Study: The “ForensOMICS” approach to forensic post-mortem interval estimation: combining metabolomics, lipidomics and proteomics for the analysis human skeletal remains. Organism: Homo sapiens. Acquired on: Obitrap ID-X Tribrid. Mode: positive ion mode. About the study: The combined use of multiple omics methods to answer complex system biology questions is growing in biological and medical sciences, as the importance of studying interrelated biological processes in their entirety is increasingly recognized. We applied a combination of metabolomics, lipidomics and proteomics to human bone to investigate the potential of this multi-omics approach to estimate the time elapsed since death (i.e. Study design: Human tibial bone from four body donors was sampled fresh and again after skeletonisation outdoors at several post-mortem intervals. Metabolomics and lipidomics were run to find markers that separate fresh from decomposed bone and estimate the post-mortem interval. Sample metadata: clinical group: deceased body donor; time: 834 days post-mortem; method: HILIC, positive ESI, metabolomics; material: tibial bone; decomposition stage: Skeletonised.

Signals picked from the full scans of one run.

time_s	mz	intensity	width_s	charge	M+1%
765	303.883	1.1e5	2	-	-
765	494.810	9.2e4	8	1	14
765	471.794	5.2e4	3	-	-
767	164.920	8.8e4	14	-	-
770	303.883	1.2e5	3	-	-
774	118.086	2.1e5	3	-	-
776	202.996	1.2e5	10	-	-
776	239.966	5.6e4	11	-	-
778	110.008	3.0e5	11	-	-
779	152.035	6.7e4	9	-	-
781	118.086	2.1e5	10	-	-
787	118.086	2.1e5	3	-	-
793	303.883	7.2e4	13	-	-
793	118.086	2.4e5	5	-	-
797	118.086	2.8e5	9	-	-
799	127.058	7.7e4	89	-	-
802	494.810	1.1e5	3	1	12
809	118.086	2.6e5	6	-	-
811	226.890	5.5e4	36	-	-
812	118.086	1.9e5	7	-	-
815	288.921	8.6e4	26	-	-
817	356.848	6.4e4	7	-	-
817	418.879	6.0e4	10	-	-
817	306.871	5.7e4	9	-	-
817	204.908	5.7e4	26	-	-
818	130.159	2.5e5	28	-	-
818	218.974	1.2e5	50	-	-
819	480.849	7.0e4	34	-	-
819	516.820	5.5e4	27	-	-
819	418.818	5.2e4	14	-	-
821	386.863	6.4e4	38	-	-
821	412.862	2.2e5	21	-	-
821	362.885	2.0e5	18	-	-
821	307.905	7.3e4	35	-	-
821	318.875	5.1e4	23	-	-
822	604.789	1.0e5	11	1	13
823	385.901	1.4e5	18	1	11
823	129.979	9.1e4	20	-	-
823	129.981	5.6e4	22	-	-
823	162.007	5.2e4	26	-	-
824	250.938	6.6e4	20	-	-
825	344.875	2.9e5	18	-	-
825	474.832	2.8e5	15	1	9
825	542.819	1.2e5	19	-	-
825	672.776	5.6e4	12	-	-
826	144.991	6.1e4	28	1	19
826	112.978	5.9e4	25	-	-
826	448.833	8.5e4	18	-	-
827	273.954	7.3e4	19	-	-
828	102.970	8.8e4	24	-	-
833	118.086	2.0e5	26	-	-
833	130.159	2.6e5	13	-	-
842	130.159	1.8e5	7	-	-
843	141.958	1.9e5	2	-	-
843	130.159	1.7e5	4	-	-
847	118.086	1.6e5	5	-	-
848	141.958	2.6e5	2	-	-
848	182.984	1.0e5	2	-	-
849	130.159	2.1e5	7	-	-
857	182.984	2.1e5	8	-	-
857	159.969	1.2e5	11	-	-
857	113.963	8.4e4	8	-	-
857	494.810	8.3e4	7	1	15
859	118.086	1.9e5	13	-	-
859	130.158	1.7e5	7	-	-
859	124.086	6.8e4	5	-	-
862	130.159	1.8e5	7	-	-
865	118.086	1.9e5	5	-	-
868	303.883	1.5e5	6	-	-
868	392.814	6.8e4	6	-	-
868	471.795	6.0e4	2	-	-
869	130.159	2.0e5	8	-	-
870	118.086	1.7e5	5	-	-
870	182.984	1.1e5	5	-	-
871	139.987	2.3e5	3	-	-
872	143.958	1.5e5	5	-	-
872	140.995	1.5e5	4	-	-
872	161.969	1.3e5	3	-	-
872	141.983	9.9e4	3	-	-
872	306.891	7.3e4	3	-	-
872	145.954	6.3e4	4	-	-
872	142.991	5.8e4	4	-	-
872	163.964	5.5e4	3	-	-
874	124.087	7.0e4	2	-	-
875	118.086	1.9e5	2	-	-
875	139.987	1.7e5	3	-	-
883	130.159	2.0e5	9	-	-
884	303.883	6.2e4	2	-	-
884	182.984	1.8e5	3	-	-
884	113.963	9.5e4	3	-	-
889	118.086	1.7e5	7	-	-
891	494.810	9.9e4	7	-	-
891	303.883	9.4e4	7	-	-
891	471.794	7.2e4	2	-	-
895	124.086	2.2e5	2	-	-
896	139.987	2.6e5	3	-	-
896	143.958	2.0e5	2	-	-
896	186.980	1.7e5	2	-	-
896	140.995	1.5e5	2	-	-
896	141.983	1.1e5	2	-	-
896	161.969	1.1e5	3	-	-
896	306.891	8.4e4	2	-	-
896	145.954	8.2e4	2	-	-
896	142.991	6.6e4	2	-	-
